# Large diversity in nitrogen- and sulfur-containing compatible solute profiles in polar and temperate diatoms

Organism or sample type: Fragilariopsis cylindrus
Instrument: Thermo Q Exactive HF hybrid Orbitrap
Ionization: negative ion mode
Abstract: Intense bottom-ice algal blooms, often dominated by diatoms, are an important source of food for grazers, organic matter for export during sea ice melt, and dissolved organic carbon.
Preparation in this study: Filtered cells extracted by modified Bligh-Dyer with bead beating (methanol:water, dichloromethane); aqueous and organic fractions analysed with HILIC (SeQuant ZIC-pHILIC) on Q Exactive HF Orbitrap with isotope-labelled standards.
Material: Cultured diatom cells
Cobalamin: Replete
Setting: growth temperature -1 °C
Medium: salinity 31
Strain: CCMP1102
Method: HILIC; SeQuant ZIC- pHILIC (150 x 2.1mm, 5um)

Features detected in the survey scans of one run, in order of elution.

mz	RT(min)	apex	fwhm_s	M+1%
107.024	9.87	2.0e5	17	-
198.078	9.87	1.9e5	8	-
149.046	9.87	1.9e5	14	-
96.056	9.87	1.5e5	11	-
313.024	9.87	1.4e5	12	-
203.093	9.87	1.3e5	15	-
108.056	9.87	1.3e5	7	-
348.870	9.87	1.3e5	17	-
119.024	9.87	1.2e5	13	-
121.040	9.87	1.1e5	16	-
135.055	9.87	1.0e5	7	-
146.035	9.87	1.0e5	9	-
325.033	9.88	3.2e5	12	-
89.023	9.88	1.8e5	29	-
116.927	9.90	5.8e5	16	-
131.035	9.90	4.7e5	16	-
186.078	9.90	2.7e5	10	-
73.028	9.90	2.5e5	38	-
60.978	9.90	2.4e5	30	-
61.004	9.90	2.2e5	12	-
146.071	9.90	1.7e5	15	-
144.056	9.90	1.6e5	10	-
101.060	9.90	1.6e5	35	-
93.008	9.90	1.3e5	18	-
171.138	9.90	8.9e4	17	-
171.067	9.92	3.4e5	15	-
225.089	9.92	1.1e5	12	-
222.970	9.92	9.3e4	12	-
293.050	9.93	3.4e5	13	-
308.996	9.93	3.2e5	10	-
74.024	9.93	1.7e5	14	-
228.987	9.93	1.5e5	7	-
61.115	9.95	7.3e5	5	-
91.021	9.95	1.8e5	36	-
117.928	9.95	1.5e5	6	-
95.975	9.96	6.4e5	15	-
188.995	9.96	3.9e5	13	-
227.504	9.98	2.2e5	15	-
88.987	9.98	1.3e5	15	-
80.011	9.98	9.8e4	7	-
166.054	9.99	5.5e5	45	-
194.905	9.99	1.8e5	17	-
115.075	10.01	2.0e5	38	-
61.115	10.02	6.9e5	10	-
123.901	10.02	3.6e5	58	-
60.979	10.02	2.9e5	24	-
154.947	10.02	2.1e5	15	-
136.891	10.02	1.1e5	8	-
206.163	10.02	1.1e5	21	-
88.003	10.04	1.8e5	7	-
172.957	10.05	4.4e5	13	-
125.899	10.05	2.1e5	5	-
171.011	10.05	1.9e5	7	-
143.107	10.05	1.6e5	119	-
148.952	10.05	1.4e5	24	-
87.019	10.05	1.3e5	5	-
161.045	10.07	1.2e5	10	-
190.073	10.07	8.5e4	8	-
116.024	10.07	8.1e4	7	-
148.051	10.08	5.8e5	4	-
107.043	10.08	4.5e5	4	-
61.027	10.08	3.2e5	39	-
114.019	10.08	1.8e5	9	-
96.056	10.08	1.6e5	7	-
173.046	10.08	1.3e5	6	-
187.062	10.08	1.2e5	13	-
60.869	10.11	7.2e5	14	-
65.997	10.11	2.5e5	7	-
292.167	10.11	2.2e5	11	-
176.064	10.11	1.4e5	15	-
61.005	10.13	2.9e5	9	-
173.082	10.13	2.2e5	11	-
175.072	10.13	1.4e5	15	-
141.000	10.14	1.5e5	32	-
198.078	10.14	1.3e5	5	-
65.013	10.16	5.6e5	8	-
100.039	10.16	1.3e5	7	-
125.035	10.16	1.2e5	15	-
112.998	10.16	1.1e5	13	-
96.984	10.16	1.0e5	20	-
302.172	10.17	3.2e5	11	-
289.161	10.19	4.3e5	11	-
348.870	10.19	1.4e5	11	-
102.055	10.20	3.0e5	12	-
152.995	10.20	2.2e5	8	-
330.179	10.20	1.4e5	11	-
256.236	10.20	1.3e5	21	-
144.981	10.20	1.2e5	7	-
115.039	10.22	1.8e5	41	-
72.992	10.22	1.5e5	39	-
88.987	10.22	1.1e5	5	-
275.071	10.23	2.9e5	11	-
232.094	10.24	2.0e5	15	-
228.135	10.24	1.9e5	14	-
197.093	10.26	2.9e5	11	-
191.067	10.26	1.3e5	17	-
88.003	10.27	1.4e5	5	-
132.867	10.27	1.2e5	5	-
173.093	10.29	1.7e5	10	-
383.063	10.30	3.8e5	10	-
116.933	10.30	2.1e5	88	-
130.040	10.32	7.4e5	5	-
105.045	10.32	7.3e5	5	-
120.056	10.32	6.8e5	7	-
171.067	10.32	6.3e5	5	-
121.051	10.32	6.3e5	4	-
118.040	10.32	5.7e5	17	-
157.051	10.32	5.4e5	9	-
133.051	10.32	5.0e5	7	-
159.067	10.32	4.0e5	6	-
144.056	10.32	3.1e5	6	-
198.078	10.32	3.0e5	5	-
189.078	10.32	2.5e5	9	-
177.078	10.32	2.4e5	11	-
173.046	10.32	1.7e5	6	-
193.072	10.32	1.7e5	15	-
185.083	10.32	1.2e5	7	-
96.056	10.32	1.1e5	8	-
116.024	10.32	9.0e4	6	-
61.115	10.33	7.0e5	7	-
122.035	10.33	3.3e5	6	-
150.066	10.33	3.2e5	5	-
286.189	10.33	3.0e5	19	-
107.024	10.33	2.3e5	11	-
149.046	10.33	1.5e5	6	-
134.071	10.33	1.1e5	4	-
145.051	10.35	7.2e5	7	-
134.035	10.35	3.9e5	6	-
163.999	10.35	2.9e5	17	-
369.182	10.35	2.3e5	17	-
110.035	10.35	2.2e5	6	-
111.055	10.35	1.9e5	18	-
121.040	10.35	1.7e5	14	-
172.062	10.35	1.6e5	7	-
93.008	10.35	1.5e5	4	-
508.077	10.35	1.4e5	5	-
214.080	10.36	2.3e5	39	-
116.071	10.36	7.6e4	5	-
131.035	10.39	5.2e5	13	-
106.980	10.39	4.0e5	17	-
81.952	10.39	3.2e5	13	-
245.164	10.39	1.5e5	20	-
124.363	10.39	1.4e5	14	-
114.935	10.41	3.1e5	34	-
624.067	10.41	2.9e5	16	-
683.648	10.41	1.6e5	17	-
206.163	10.41	1.4e5	10	-
253.093	10.42	7.0e5	15	-
61.017	10.42	2.8e5	5	-
683.680	10.42	1.8e5	18	-
749.082	10.42	1.7e5	13	-
125.003	10.44	5.7e5	16	-
251.018	10.44	4.8e5	13	-
398.136	10.44	4.4e5	16	-
132.867	10.44	1.3e5	7	-
378.108	10.45	2.3e5	14	-
250.026	10.45	2.3e5	12	-
134.894	10.45	1.9e5	17	-
93.972	10.45	1.5e5	12	-
92.024	10.47	7.3e5	9	-
163.062	10.47	5.3e5	10	-
111.055	10.47	3.8e5	5	-
124.051	10.47	3.3e5	21	-
162.067	10.47	2.8e5	26	-
136.051	10.48	5.5e5	9	-
227.506	10.48	2.3e5	23	-
196.074	10.48	2.1e5	17	-
214.082	10.48	1.6e5	8	-
108.056	10.48	1.4e5	5	-
95.024	10.51	3.1e5	11	-
144.056	10.51	2.3e5	5	-
198.078	10.51	1.7e5	8	-
60.957	10.53	3.2e5	9	-
72.008	10.53	1.8e5	23	-
125.035	10.53	1.8e5	5	-
61.011	10.53	1.6e5	8	-
128.034	10.54	3.4e5	16	-
204.051	10.54	2.9e5	11	-
193.014	10.54	2.3e5	6	-
61.115	10.56	7.5e5	8	-
128.032	10.56	7.5e5	18	-
196.054	10.56	3.0e5	18	-
60.967	10.56	2.3e5	5	-
202.072	10.56	2.1e5	18	-
304.071	10.56	1.9e5	9	-
103.003	10.56	9.6e4	8	-
61.005	10.57	2.3e5	34	-
172.025	10.57	1.9e5	11	-
119.053	10.57	1.4e5	12	-
103.998	10.57	1.3e5	49	-
284.268	10.57	1.2e5	11	-
74.024	10.59	3.2e5	22	-
117.018	10.59	1.1e5	10	-
88.987	10.59	1.1e5	17	-
299.969	10.60	2.7e5	10	-
164.035	10.60	1.8e5	59	-
210.059	10.62	2.2e5	10	-
521.034	10.62	2.1e5	8	-
112.998	10.62	1.4e5	59	-
91.021	10.62	1.3e5	15	-
